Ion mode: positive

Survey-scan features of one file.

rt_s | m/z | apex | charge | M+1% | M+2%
902 | 501.388 | 3.7e1 | - | - | -
902 | 660.599 | 3.7e1 | - | - | -
902 | 338.331 | 3.5e1 | - | - | -
902 | 538.504 | 1.1e2 | - | - | -
902 | 535.466 | 7.1e1 | - | - | -
902 | 607.563 | 4.1e1 | - | - | -
902 | 589.530 | 4.0e1 | - | - | -
902 | 804.572 | 3.6e1 | - | - | -
903 | 564.517 | 8.9e1 | 1 | 53 | -
903 | 483.449 | 7.4e1 | - | - | -
903 | 469.432 | 6.3e1 | - | - | -
903 | 497.464 | 5.8e1 | - | - | -
903 | 630.570 | 4.6e1 | - | - | -
903 | 622.598 | 7.1e1 | - | - | -
903 | 453.398 | 6.0e1 | - | - | -
903 | 553.520 | 4.3e1 | - | - | -
903 | 662.611 | 4.2e1 | - | - | -
903 | 156.988 | 4.1e1 | - | - | -
903 | 703.505 | 3.8e1 | - | - | -
903 | 174.962 | 3.6e1 | - | - | -
904 | 243.879 | 1.2e2 | 1 | 21 | -
904 | 540.424 | 7.6e1 | - | - | -
904 | 677.153 | 4.8e1 | - | - | -
904 | 559.478 | 4.8e1 | - | - | -
904 | 426.384 | 4.6e1 | - | - | -
904 | 379.294 | 4.5e1 | - | - | -
904 | 513.494 | 3.2e1 | - | - | -
904 | 572.448 | 1.2e2 | - | - | -
904 | 438.369 | 1.0e2 | - | - | -
904 | 616.540 | 5.4e1 | - | - | -
904 | 621.584 | 4.0e1 | - | - | -
904 | 475.383 | 3.8e1 | - | - | -
904 | 568.443 | 3.7e1 | - | - | -
905 | 484.459 | 9.9e1 | - | - | -
905 | 544.465 | 8.7e1 | - | - | -
905 | 624.588 | 6.9e1 | - | - | -
905 | 423.342 | 5.4e1 | - | - | -
905 | 443.322 | 4.2e1 | - | - | -
905 | 644.582 | 4.2e1 | - | - | -
905 | 357.255 | 4.1e1 | - | - | -
905 | 566.534 | 1.1e2 | - | - | -
905 | 436.369 | 5.8e1 | - | - | -
905 | 659.479 | 5.2e1 | - | - | -
905 | 646.588 | 4.5e1 | - | - | -
905 | 650.617 | 4.5e1 | - | - | -
905 | 790.551 | 4.1e1 | - | - | -
906 | 488.397 | 7.2e1 | - | - | -
906 | 394.325 | 4.8e1 | - | - | -
906 | 628.464 | 4.6e1 | - | - | -
906 | 643.220 | 3.4e1 | - | - | -
906 | 243.876 | 1.2e2 | - | - | -
906 | 284.903 | 9.5e1 | - | - | -
906 | 245.877 | 6.0e1 | - | - | -
906 | 585.464 | 4.1e1 | - | - | -
906 | 434.349 | 3.1e1 | - | - | -
907 | 550.504 | 1.2e2 | - | - | -
907 | 498.382 | 9.2e1 | - | - | -
907 | 509.467 | 8.4e1 | - | - | -
907 | 493.433 | 8.3e1 | - | - | -
907 | 502.420 | 7.5e1 | - | - | -
907 | 422.355 | 5.9e1 | - | - | -
907 | 487.355 | 5.1e1 | - | - | -
907 | 241.880 | 3.6e1 | - | - | -
907 | 428.407 | 3.5e1 | - | - | -
907 | 503.407 | 6.7e1 | - | - | -
907 | 540.524 | 6.2e1 | - | - | -
907 | 547.480 | 6.0e1 | - | - | -
907 | 421.334 | 4.5e1 | - | - | -
907 | 471.450 | 4.5e1 | - | - | -
907 | 672.609 | 4.0e1 | - | - | -
907 | 486.387 | 3.6e1 | - | - | -
907 | 637.604 | 3.1e1 | - | - | -
908 | 615.477 | 8.3e1 | - | - | -
908 | 616.551 | 6.2e1 | - | - | -
908 | 678.193 | 5.4e1 | - | - | -
908 | 459.333 | 4.5e1 | - | - | -
908 | 589.517 | 4.3e1 | - | - | -
908 | 485.472 | 3.4e1 | - | - | -
908 | 467.420 | 7.4e1 | - | - | -
908 | 476.406 | 6.9e1 | - | - | -
908 | 451.375 | 6.2e1 | - | - | -
908 | 491.416 | 6.2e1 | - | - | -
908 | 366.310 | 5.8e1 | - | - | -
908 | 165.988 | 5.3e1 | - | - | -
908 | 644.558 | 5.2e1 | - | - | -
909 | 658.478 | 9.2e1 | - | - | -
909 | 493.437 | 8.5e1 | - | - | -
909 | 612.499 | 6.0e1 | - | - | -
909 | 553.520 | 5.6e1 | - | - | -
909 | 587.511 | 4.5e1 | - | - | -
909 | 595.574 | 4.0e1 | - | - | -
909 | 664.633 | 3.8e1 | - | - | -
909 | 541.524 | 3.3e1 | - | - | -
909 | 410.336 | 9.8e1 | - | - | -
909 | 454.353 | 7.5e1 | - | - | -
909 | 512.381 | 7.2e1 | - | - | -
909 | 517.427 | 6.5e1 | - | - | -
909 | 582.557 | 6.2e1 | - | - | -
909 | 110.017 | 5.0e1 | - | - | -
909 | 473.345 | 4.6e1 | - | - | -
909 | 499.378 | 4.4e1 | - | - | -
909 | 619.572 | 3.9e1 | - | - | -
909 | 575.382 | 3.7e1 | - | - | -
909 | 433.340 | 3.2e1 | - | - | -
910 | 498.480 | 1.1e2 | - | - | -
910 | 495.448 | 1.1e2 | - | - | -
910 | 554.535 | 7.1e1 | - | - | -
910 | 527.411 | 5.6e1 | - | - | -
910 | 448.373 | 4.9e1 | - | - | -
910 | 460.367 | 4.4e1 | - | - | -
910 | 428.401 | 3.8e1 | - | - | -
910 | 582.464 | 3.6e1 | - | - | -
910 | 453.768 | 3.3e1 | - | - | -
910 | 663.448 | 3.2e1 | - | - | -
910 | 636.603 | 5.8e1 | - | - | -
910 | 607.569 | 5.7e1 | - | - | -
910 | 703.519 | 4.4e1 | - | - | -
910 | 437.364 | 4.0e1 | - | - | -
910 | 457.436 | 3.7e1 | - | - | -
910 | 363.284 | 3.7e1 | - | - | -
910 | 461.367 | 3.2e1 | - | - | -
910 | 377.300 | 3.2e1 | - | - | -
911 | 572.412 | 6.8e1 | - | - | -
911 | 465.404 | 6.0e1 | - | - | -
911 | 660.595 | 4.8e1 | - | - | -
911 | 541.426 | 3.7e1 | - | - | -
911 | 630.447 | 3.6e1 | - | - | -
911 | 674.626 | 3.6e1 | - | - | -
911 | 553.396 | 3.5e1 | - | - | -
911 | 490.415 | 1.1e2 | - | - | -
911 | 516.432 | 9.8e1 | - | - | -
911 | 529.413 | 8.5e1 | - | - | -
911 | 571.448 | 7.7e1 | - | - | -
911 | 568.543 | 6.7e1 | - | - | -
911 | 245.874 | 6.6e1 | - | - | -
911 | 563.513 | 6.4e1 | - | - | -
911 | 494.786 | 4.8e1 | - | - | -
911 | 426.381 | 4.3e1 | - | - | -
911 | 568.450 | 3.8e1 | - | - | -
911 | 407.319 | 3.7e1 | - | - | -
911 | 499.471 | 3.5e1 | - | - | -
912 | 560.495 | 1.1e2 | - | - | -
912 | 438.375 | 1.1e2 | - | - | -
912 | 498.375 | 9.1e1 | - | - | -
912 | 549.494 | 7.0e1 | - | - | -
912 | 462.386 | 6.5e1 | - | - | -
912 | 672.497 | 5.7e1 | - | - | -
912 | 474.379 | 5.2e1 | - | - | -
912 | 412.371 | 3.8e1 | - | - | -
912 | 511.482 | 8.9e1 | - | - | -
912 | 445.305 | 8.3e1 | - | - | -
912 | 547.480 | 8.2e1 | - | - | -
912 | 539.507 | 6.2e1 | - | - | -
912 | 514.422 | 5.6e1 | - | - | -
912 | 379.290 | 5.5e1 | - | - | -
912 | 426.388 | 5.5e1 | - | - | -
912 | 664.621 | 4.6e1 | - | - | -
912 | 587.498 | 4.0e1 | - | - | -
912 | 447.343 | 3.9e1 | - | - | -
913 | 282.270 | 8.8e1 | - | - | -
913 | 608.581 | 8.0e1 | - | - | -
913 | 622.589 | 7.5e1 | - | - | -
913 | 616.431 | 5.2e1 | - | - | -
913 | 644.579 | 5.2e1 | - | - | -
913 | 610.596 | 4.8e1 | - | - | -
913 | 411.337 | 4.7e1 | - | - | -
913 | 439.365 | 4.3e1 | - | - | -
913 | 429.299 | 4.0e1 | - | - | -
913 | 270.268 | 3.7e1 | - | - | -
913 | 444.339 | 3.1e1 | - | - | -
913 | 424.349 | 9.0e1 | - | - | -
913 | 669.257 | 7.2e1 | 1 | 48 | -
913 | 477.395 | 6.4e1 | - | - | -
913 | 381.193 | 3.7e1 | - | - | -
914 | 504.431 | 1.3e2 | - | - | -
914 | 590.538 | 1.0e2 | - | - | -
914 | 526.505 | 9.3e1 | - | - | -
914 | 519.449 | 9.3e1 | - | - | -
914 | 702.507 | 8.8e1 | 1 | 51 | -
914 | 605.550 | 4.7e1 | - | - | -
914 | 391.278 | 4.5e1 | - | - | -
914 | 494.796 | 4.2e1 | - | - | -
914 | 419.314 | 3.8e1 | - | - | -
914 | 165.989 | 5.9e1 | - | - | -
914 | 101.506 | 5.4e1 | - | - | -
914 | 442.420 | 5.4e1 | - | - | -
914 | 599.480 | 5.3e1 | - | - | -
914 | 486.381 | 5.3e1 | - | - | -
914 | 141.955 | 4.6e1 | - | - | -
914 | 453.766 | 4.6e1 | - | - | -
914 | 449.362 | 4.5e1 | - | - | -
914 | 241.875 | 3.9e1 | - | - | -
914 | 282.212 | 3.3e1 | - | - | -
914 | 678.212 | 3.2e1 | - | - | -
915 | 566.537 | 1.2e2 | - | - | -
915 | 547.470 | 9.8e1 | - | - | -
915 | 487.353 | 6.0e1 | - | - | -
915 | 286.900 | 5.6e1 | - | - | -
915 | 474.370 | 4.7e1 | - | - | -
915 | 394.335 | 4.0e1 | - | - | -
